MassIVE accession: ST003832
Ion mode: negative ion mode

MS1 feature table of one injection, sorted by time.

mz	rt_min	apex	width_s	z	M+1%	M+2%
103.999	8.04	5.2e4	7	-	-	-
200.021	8.04	4.8e4	10	-	-	-
292.068	8.04	4.7e4	6	-	-	-
235.046	8.04	3.8e4	4	-	-	-
381.068	8.06	4.4e4	7	-	-	-
355.012	8.06	4.0e5	9	1	17	-
378.049	8.06	3.7e5	11	1	21	-
170.053	8.06	3.2e5	9	-	-	-
433.080	8.06	2.6e5	9	1	23	-
164.039	8.06	2.2e5	9	-	-	-
100.988	8.06	1.4e5	16	-	-	-
333.028	8.06	1.2e5	10	-	-	-
172.002	8.06	1.0e5	9	-	-	-
354.016	8.06	9.4e4	9	-	-	-
394.069	8.06	8.0e4	13	-	-	-
407.028	8.06	7.3e4	6	-	-	-
425.004	8.06	7.2e4	13	-	-	-
360.039	8.06	7.2e4	13	-	-	-
391.053	8.06	5.2e4	17	-	-	-
291.017	8.06	4.7e4	3	-	-	-
263.041	8.06	4.6e4	4	-	-	-
527.106	8.06	4.3e4	15	-	-	-
406.032	8.06	4.2e4	12	-	-	-
374.998	8.06	4.2e4	4	-	-	-
280.983	8.06	4.1e4	10	-	-	-
415.019	8.06	3.6e4	6	-	-	-
456.976	8.08	4.4e4	10	-	-	-
351.038	8.09	4.4e5	8	1	8	-
277.038	8.09	3.7e5	10	-	-	-
808.124	8.09	2.5e5	13	1	29	-
164.981	8.09	2.3e5	16	-	-	-
158.010	8.09	1.7e5	13	-	-	-
349.059	8.09	1.5e5	39	-	-	-
343.031	8.09	1.4e5	16	-	-	-
163.032	8.09	1.4e5	7	-	-	-
365.054	8.09	1.1e5	12	-	-	-
179.020	8.09	1.1e5	36	-	-	-
95.980	8.09	1.1e5	38	-	-	-
188.020	8.09	1.0e5	13	-	-	-
379.069	8.09	9.6e4	12	-	-	-
80.965	8.09	8.8e4	42	-	-	-
100.986	8.09	7.6e4	50	-	-	-
348.039	8.09	7.1e4	9	-	-	-
361.058	8.09	7.0e4	12	-	-	-
432.084	8.09	7.0e4	9	-	-	-
116.007	8.09	6.8e4	27	-	-	-
115.999	8.09	6.8e4	9	-	-	-
333.063	8.09	5.7e4	9	-	-	-
388.022	8.09	5.6e4	10	-	-	-
349.023	8.09	5.2e4	7	-	-	-
306.038	8.09	4.6e4	6	-	-	-
376.059	8.09	4.5e4	7	-	-	-
399.062	8.09	4.4e4	6	-	-	-
239.140	8.09	4.3e4	6	-	-	-
331.068	8.09	3.7e4	4	-	-	-
343.053	8.11	5.3e5	12	1	12	-
362.042	8.11	4.1e5	10	-	-	-
380.065	8.11	3.2e5	10	-	-	-
380.052	8.11	3.0e5	9	-	-	-
287.052	8.11	2.8e5	13	1	7	-
378.998	8.11	2.0e5	10	1	11	-
362.054	8.11	1.6e5	13	-	-	-
276.041	8.11	7.6e4	9	-	-	-
397.009	8.11	6.0e4	7	-	-	-
172.949	8.11	5.4e5	15	-	-	-
350.054	8.11	4.0e5	12	-	-	-
399.938	8.11	3.8e5	14	1	21	-
204.015	8.11	3.5e5	13	-	-	-
367.070	8.11	3.2e5	9	1	8	-
359.024	8.11	2.6e5	10	-	-	-
373.063	8.11	2.6e5	15	1	15	-
403.557	8.11	2.4e5	13	1	20	-
289.038	8.11	2.4e5	12	1	6	-
405.085	8.11	2.0e5	13	-	-	-
160.026	8.11	1.7e5	15	-	-	-
395.046	8.11	1.0e5	23	-	-	-
404.089	8.11	9.1e4	6	-	-	-
96.978	8.11	8.4e4	35	-	-	-
366.074	8.11	7.7e4	10	-	-	-
291.053	8.11	7.3e4	9	-	-	-
347.043	8.11	6.7e4	9	-	-	-
288.042	8.11	6.5e4	6	-	-	-
451.000	8.11	6.4e4	10	-	-	-
339.058	8.11	5.0e4	12	-	-	-
354.068	8.11	4.7e4	7	-	-	-
408.083	8.11	4.3e4	10	-	-	-
278.089	8.11	4.1e4	9	-	-	-
389.954	8.11	4.1e4	10	-	-	-
293.015	8.11	3.6e4	4	-	-	-
294.084	8.13	4.9e4	10	-	-	-
352.058	8.14	3.1e5	9	-	-	-
270.946	8.14	1.7e5	12	-	-	-
350.073	8.14	1.6e5	15	-	-	-
272.944	8.14	1.2e5	10	-	-	-
315.034	8.14	8.9e4	9	-	-	-
81.046	8.14	8.8e4	41	-	-	-
162.013	8.14	8.8e4	24	-	-	-
266.999	8.14	8.6e4	9	-	-	-
338.078	8.14	7.3e4	7	-	-	-
336.063	8.14	6.9e4	6	-	-	-
325.059	8.14	5.6e4	6	-	-	-
238.008	8.14	5.0e4	6	-	-	-
324.047	8.14	4.8e4	13	-	-	-
396.069	8.14	4.7e4	7	-	-	-
356.056	8.16	2.8e5	12	-	-	-
331.029	8.16	2.3e5	7	1	29	-
323.027	8.16	7.1e4	12	-	-	-
311.051	8.16	5.8e4	12	-	-	-
351.057	8.16	4.5e4	21	-	-	-
339.075	8.16	3.9e5	7	1	17	-
263.058	8.16	3.1e5	6	-	-	-
337.059	8.16	2.5e5	7	-	-	-
165.020	8.16	2.0e5	42	-	-	-
239.004	8.16	1.5e5	7	-	-	-
248.046	8.16	1.4e5	10	-	-	-
350.042	8.16	1.2e5	18	-	-	-
131.035	8.16	9.3e4	45	-	-	-
394.977	8.16	8.6e4	4	-	-	-
321.028	8.16	7.9e4	10	-	-	-
226.939	8.16	7.9e4	9	-	-	-
417.948	8.16	6.5e4	3	-	-	-
396.047	8.16	5.6e4	3	-	-	-
402.109	8.16	5.5e4	19	-	-	-
459.100	8.16	5.3e4	12	-	-	-
370.063	8.16	4.5e4	3	-	-	-
332.044	8.16	4.3e4	10	-	-	-
318.064	8.16	4.2e4	6	-	-	-
361.069	8.16	4.1e4	4	-	-	-
351.003	8.18	2.5e5	9	1	20	-
354.058	8.18	1.3e5	9	-	-	-
357.031	8.18	9.3e4	6	-	-	-
428.981	8.18	8.6e4	7	-	-	-
325.042	8.18	6.9e4	15	-	-	-
96.970	8.19	3.3e5	6	-	-	-
278.930	8.19	2.8e5	3	-	-	-
308.067	8.19	2.3e5	13	-	-	-
377.035	8.19	1.8e5	10	-	-	-
374.114	8.19	1.2e5	13	-	-	-
329.062	8.19	1.0e5	15	-	-	-
345.068	8.19	9.8e4	6	-	-	-
365.085	8.19	7.7e4	6	-	-	-
497.025	8.19	7.2e4	7	-	-	-
493.062	8.19	5.8e4	7	-	-	-
418.997	8.21	5.8e4	9	-	-	-
163.080	8.21	1.9e5	12	-	-	-
361.959	8.21	1.6e5	9	-	-	-
349.040	8.23	3.8e5	17	-	-	-
287.039	8.24	1.3e5	7	-	-	-
329.073	8.24	1.3e5	4	-	-	-
457.069	8.24	1.1e5	4	-	-	-
296.016	8.26	3.1e5	10	-	-	-
323.008	8.26	3.0e5	9	-	-	-
487.040	8.26	3.0e5	4	-	-	-
469.030	8.26	2.8e5	10	-	-	-
273.072	8.26	2.6e5	10	-	-	-
409.080	8.26	2.2e5	4	-	-	-
294.053	8.26	2.0e5	12	-	-	-
455.084	8.26	1.7e5	4	-	-	-
369.014	8.26	1.7e5	9	-	-	-
315.020	8.28	2.3e5	12	-	-	-
321.064	8.28	2.3e5	6	-	-	-
392.065	8.28	2.1e5	9	-	-	-
332.993	8.28	7.2e4	12	-	-	-
337.018	8.28	3.6e4	12	-	-	-
403.063	8.31	3.7e4	12	-	-	-
445.053	8.31	3.6e4	12	-	-	-
278.933	8.31	4.9e5	4	-	-	-
279.180	8.31	4.2e5	10	-	-	-
315.028	8.31	3.8e5	7	-	-	-
279.078	8.31	3.3e5	4	-	-	-
277.936	8.31	2.5e5	4	-	-	-
441.069	8.31	1.7e5	6	-	-	-
278.181	8.31	1.6e5	6	-	-	-
541.064	8.31	1.6e5	4	-	-	-
460.048	8.31	1.5e5	6	-	-	-
279.175	8.33	5.1e5	12	1	6	-
280.050	8.33	1.6e5	7	-	-	-
437.073	8.33	8.6e4	13	-	-	-
297.010	8.33	7.2e4	9	-	-	-
280.040	8.33	7.1e4	13	-	-	-
363.075	8.33	4.5e4	13	-	-	-
297.017	8.33	4.3e4	10	-	-	-
278.042	8.34	4.4e5	3	-	-	-
346.118	8.34	3.1e5	13	-	-	-
248.974	8.34	2.6e5	4	-	-	-
309.024	8.34	2.5e5	9	-	-	-
429.075	8.34	2.3e5	9	-	-	-
276.045	8.34	1.6e5	4	-	-	-
453.032	8.34	1.6e5	4	-	-	-
423.076	8.34	1.5e5	4	-	-	-
451.069	8.36	4.2e4	13	-	-	-
328.061	8.36	3.0e5	17	-	-	-
338.074	8.38	3.6e4	6	-	-	-
233.031	8.38	2.3e5	4	-	-	-
465.067	8.38	1.7e5	4	-	-	-
238.979	8.38	1.1e5	4	-	-	-
316.061	8.40	4.7e4	6	-	-	-
493.063	8.40	3.9e4	9	-	-	-
388.083	8.40	3.9e4	13	-	-	-
511.074	8.40	3.6e4	10	-	-	-
343.053	8.41	2.4e5	7	-	-	-
295.031	8.41	1.6e5	4	-	-	-
226.939	8.41	1.5e5	4	-	-	-
326.073	8.41	1.1e5	9	-	-	-
158.994	8.43	4.8e5	16	-	-	-
441.035	8.43	3.4e5	9	-	-	-
297.047	8.43	1.8e5	10	-	-	-
330.021	8.43	1.8e5	4	-	-	-
381.033	8.43	1.3e5	4	-	-	-
367.051	8.43	1.2e5	7	-	-	-
311.051	8.43	1.2e5	6	-	-	-
392.002	8.43	1.1e5	4	-	-	-
278.933	8.46	2.5e5	3	-	-	-
303.034	8.46	2.5e5	9	-	-	-
239.004	8.46	1.6e5	4	-	-	-
289.044	8.46	1.5e5	3	-	-	-
321.028	8.46	1.4e5	4	-	-	-
441.050	8.46	1.0e5	4	-	-	-
310.050	8.48	4.5e5	14	-	-	-
249.026	8.48	4.2e5	9	-	-	-
217.036	8.48	3.2e5	6	-	-	-
279.177	8.48	2.7e5	9	-	-	-
442.038	8.48	1.3e5	7	-	-	-
224.941	8.48	1.3e5	4	-	-	-
335.027	8.48	1.2e5	4	-	-	-
446.048	8.48	1.1e5	4	-	-	-
345.028	8.51	3.6e5	9	-	-	-
214.013	8.51	3.5e5	6	-	-	-
72.993	8.51	3.0e5	12	-	-	-
218.031	8.51	3.0e5	10	-	-	-
209.990	8.51	2.2e5	9	-	-	-
312.011	8.51	2.2e5	7	-	-	-
246.058	8.51	2.1e5	17	-	-	-
322.047	8.51	1.9e5	15	-	-	-
304.037	8.51	1.7e5	4	-	-	-
367.016	8.51	1.2e5	10	-	-	-
336.058	8.51	9.7e4	7	-	-	-
318.084	8.53	2.1e5	10	-	-	-
371.047	8.53	1.9e5	15	-	-	-
112.988	8.53	4.9e5	9	-	-	-
152.996	8.53	4.9e5	18	-	-	-
338.045	8.53	4.7e5	12	-	-	-
86.001	8.53	4.5e5	10	-	-	-
202.973	8.53	4.4e5	12	-	-	-
196.986	8.53	3.8e5	13	-	-	-
339.047	8.53	2.2e5	6	-	-	-
102.020	8.53	2.2e5	9	-	-	-
320.063	8.53	2.1e5	4	-	-	-
278.069	8.53	1.7e5	3	-	-	-
358.016	8.53	1.3e5	6	-	-	-
319.048	8.53	1.3e5	4	-	-	-
299.022	8.55	3.2e5	7	-	-	-
344.032	8.55	4.5e4	10	-	-	-
248.055	8.55	3.6e4	15	-	-	-
127.004	8.56	5.6e5	16	-	-	-
228.010	8.56	3.9e5	15	-	-	-
316.037	8.56	2.3e5	4	-	-	-
334.059	8.56	1.8e5	4	-	-	-
271.877	8.56	1.4e5	13	-	-	-
362.054	8.56	1.4e5	13	1	8	10
298.026	8.56	1.1e5	6	-	-	-
297.024	8.56	1.1e5	9	-	-	-
376.026	8.56	1.1e5	4	-	-	-
332.993	8.56	1.1e5	4	-	-	-
393.048	8.56	1.1e5	4	-	-	-
379.033	8.58	4.6e4	12	-	-	-
293.041	8.58	5.7e5	12	-	-	-
391.033	8.58	4.6e5	15	-	-	-
248.974	8.58	4.6e5	4	-	-	-
305.016	8.58	3.9e5	17	-	-	-
244.023	8.58	3.8e5	9	-	-	-
269.880	8.58	3.3e5	12	-	-	-
305.033	8.58	3.2e5	4	-	-	-
183.007	8.58	2.9e5	6	-	-	-
222.992	8.58	2.8e5	7	-	-	-
238.979	8.58	2.0e5	4	-	-	-
363.038	8.58	2.0e5	9	1	6	-
317.016	8.58	1.8e5	8	-	-	-
278.927	8.58	1.7e5	7	-	-	-
276.045	8.58	1.6e5	6	-	-	-
285.025	8.58	1.4e5	4	-	-	-
307.854	8.58	1.4e5	4	-	-	-
296.016	8.58	1.2e5	4	-	-	-
329.015	8.60	3.6e4	6	-	-	-
350.054	8.61	3.1e5	14	1	6	-
390.037	8.61	1.9e5	5	-	-	-
246.021	8.61	1.4e5	4	-	-	-
297.047	8.61	1.4e5	12	-	-	-
359.024	8.61	1.4e5	10	-	-	-
227.016	8.61	1.4e5	4	-	-	-
356.103	8.61	1.3e5	4	-	-	-
366.069	8.61	1.3e5	4	-	-	-
405.030	8.61	1.2e5	4	-	-	-
384.079	8.61	1.1e5	6	-	-	-
307.031	8.63	2.4e5	12	1	5	-
325.042	8.63	2.2e5	9	-	-	-
215.033	8.63	2.1e5	22	-	-	-
92.928	8.63	1.7e5	6	-	-	-
295.013	8.63	1.6e5	9	-	-	-
305.052	8.63	1.4e5	9	-	-	-
317.068	8.63	1.2e5	25	-	-	-
278.042	8.63	1.1e5	7	-	-	-
280.929	8.63	9.2e4	4	-	-	-
294.044	8.63	8.7e4	3	-	-	-
438.052	8.63	7.5e4	4	-	-	-
364.106	8.65	1.2e5	12	-	-	-
318.064	8.66	5.7e5	22	-	-	-
134.046	8.66	3.7e5	12	-	-	-
175.014	8.66	3.3e5	18	-	-	-
129.056	8.66	1.4e5	15	-	-	-
277.145	8.66	1.1e5	4	-	-	-
332.044	8.66	9.7e4	4	-	-	-
315.020	8.66	9.0e4	4	-	-	-
227.202	8.66	9.0e4	10	-	-	-
256.236	8.66	8.2e4	4	-	-	-
344.080	8.66	7.2e4	4	-	-	-
349.040	8.66	6.8e4	15	-	-	-
441.089	8.66	5.9e4	12	-	-	-
135.037	8.68	4.0e5	18	-	-	-
242.080	8.68	3.9e5	14	-	-	-
154.062	8.68	3.5e5	18	-	-	-
123.062	8.68	2.6e5	15	-	-	-
135.046	8.68	1.8e5	9	-	-	-
246.026	8.68	1.4e5	9	-	-	-
137.037	8.68	1.1e5	7	-	-	-
594.114	8.68	9.4e4	15	-	-	-
401.110	8.68	7.0e4	9	-	-	-
306.019	8.68	5.4e4	4	-	-	-
392.037	8.68	5.1e4	16	-	-	-
323.063	8.70	4.2e5	22	-	-	-
124.988	8.70	2.6e5	15	-	-	-
135.040	8.70	1.8e5	7	-	-	-
345.076	8.70	1.6e5	10	-	-	-
231.051	8.70	1.2e5	12	-	-	-
402.118	8.70	1.2e5	12	-	-	-
282.061	8.70	7.8e4	6	-	-	-
326.074	8.70	5.6e4	4	-	-	-
293.049	8.72	2.1e5	10	-	-	-
110.025	8.73	4.9e5	41	-	-	-
279.037	8.73	4.8e5	13	-	-	-
391.001	8.73	2.6e5	7	-	-	-
135.039	8.73	2.3e5	6	-	-	-
192.989	8.73	1.8e5	15	-	-	-
279.173	8.73	1.7e5	4	-	-	-
165.029	8.73	1.2e5	9	-	-	-
319.068	8.73	1.1e5	4	-	-	-
141.031	8.73	9.1e4	10	-	-	-
287.039	8.73	8.3e4	11	-	-	-
357.031	8.73	7.6e4	12	-	-	-
431.051	8.73	7.5e4	4	-	-	-
316.118	8.73	6.8e4	9	-	-	-
353.037	8.73	6.7e4	21	-	-	-
405.086	8.73	6.5e4	22	-	-	-
429.075	8.73	5.9e4	4	-	-	-
243.084	8.73	5.7e4	4	-	-	-
419.048	8.73	5.3e4	12	-	-	-
393.080	8.73	4.7e4	7	-	-	-
612.157	8.73	4.6e4	4	-	-	-
364.118	8.73	4.5e4	4	-	-	-
439.059	8.73	4.0e4	21	-	-	-
308.099	8.75	3.0e5	14	1	8	-
392.134	8.75	2.9e5	9	1	18	-
256.096	8.75	1.7e5	9	-	-	-
278.070	8.75	4.9e4	13	-	-	-
292.073	8.75	4.0e5	15	1	6	41
271.067	8.75	3.4e5	10	-	-	-
165.020	8.75	2.6e5	31	-	-	-
239.004	8.75	2.0e5	6	-	-	-
116.035	8.75	1.4e5	27	-	-	-
133.015	8.75	1.3e5	27	-	-	-
408.096	8.75	1.2e5	11	-	-	-
80.965	8.75	1.1e5	25	-	-	-
369.014	8.75	7.6e4	27	-	-	-
341.020	8.75	7.2e4	10	-	-	-
238.008	8.75	5.6e4	4	-	-	-
500.126	8.75	4.7e4	4	-	-	-
387.024	8.75	4.7e4	6	-	-	-
302.052	8.75	4.2e4	4	-	-	-
430.113	8.77	4.5e4	10	-	-	-
121.030	8.78	2.3e5	25	-	-	-
177.041	8.78	2.1e5	25	-	-	-
197.022	8.78	1.4e5	12	-	-	-
143.108	8.78	1.2e5	24	-	-	-
448.123	8.78	1.2e5	15	-	-	-
125.025	8.78	1.1e5	24	-	-	-
466.134	8.78	9.0e4	11	-	-	-
348.058	8.78	8.2e4	15	-	-	-
351.003	8.78	6.6e4	9	-	-	-
291.053	8.78	5.6e4	6	-	-	-
237.062	8.78	5.4e4	6	-	-	-
229.036	8.78	4.7e4	4	-	-	-
594.145	8.78	3.8e4	9	-	-	-
294.052	8.78	3.6e4	4	-	-	-
397.061	8.78	3.6e4	12	-	-	-
585.172	8.80	4.1e4	10	-	-	-
166.055	8.80	2.7e5	27	-	-	-
88.041	8.80	1.9e5	15	-	-	-
92.048	8.80	1.8e5	13	-	-	-
114.056	8.80	1.1e5	12	-	-	-
91.022	8.80	1.1e5	24	-	-	-
